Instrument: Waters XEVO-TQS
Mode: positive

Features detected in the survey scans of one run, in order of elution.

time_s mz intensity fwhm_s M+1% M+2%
150 571.322 6.7e6 28 - -
156 540.023 6.9e6 28 - -
172 750.920 6.9e6 22 - -
178 759.049 6.9e6 16 - -
188 402.540 6.6e6 13 - -
188 753.736 6.0e6 19 - -
200 750.536 6.8e6 41 - -
207 541.815 6.1e6 16 - -
210 758.345 6.5e6 13 - -
210 628.350 6.0e6 35 - -
213 666.433 6.7e6 25 - -
223 578.490 6.5e6 25 - -
232 759.689 6.8e6 32 - -
232 754.312 6.4e6 32 - -
235 684.355 6.6e6 28 - -
235 578.554 6.2e6 25 - -
238 759.817 6.6e6 66 - -
248 666.433 6.6e6 22 - -
248 518.198 6.2e6 32 - -
251 534.519 6.2e6 16 - -
254 562.297 6.2e6 35 - -
261 540.151 6.9e6 19 - -
264 388.843 6.3e6 25 - -
267 750.792 6.7e6 28 - -
276 710.533 6.4e6 22 - -
286 628.222 6.7e6 28 - -
286 759.433 6.1e6 25 - -
289 798.860 6.5e6 19 - -
295 534.519 6.8e6 25 - -
302 429.998 6.4e6 22 - -
308 750.984 6.6e6 38 - -
314 445.552 6.7e6 25 - -
324 750.536 6.6e6 25 - -
327 540.215 6.4e6 38 - -
337 606.141 6.7e6 19 - -
352 584.251 6.6e6 35 - -
352 569.850 6.5e6 28 - -
356 754.440 6.8e6 22 - -
365 325.990 6.9e6 13 - -
371 402.476 6.9e6 19 - -
409 516.597 6.4e6 63 - -
419 666.753 6.7e6 32 - -
419 685.699 6.6e6 25 - -
454 539.895 6.8e6 16 - -
463 750.408 6.2e6 16 - -
469 540.535 6.9e6 16 - -
469 627.966 6.5e6 28 - -
479 534.967 6.6e6 28 - -
488 607.741 6.6e6 28 - -
492 607.677 6.9e6 32 - -
492 563.641 6.9e6 54 - -
495 520.182 6.0e6 28 - -
498 579.258 6.2e6 47 - -
504 519.862 6.1e6 22 - -
504 750.600 6.1e6 16 - -
507 607.613 6.6e6 54 - -
514 490.675 6.3e6 22 - -
514 667.201 6.2e6 41 - -
517 518.517 6.3e6 25 - -
517 584.571 5.9e6 22 - -
520 754.760 6.8e6 22 - -
520 623.294 6.4e6 25 - -
523 150.424 6.4e6 28 - -
526 239.711 6.8e6 19 - -
526 564.217 5.9e6 22 - -
533 535.223 6.7e6 28 - -
536 358.121 6.2e6 60 - -
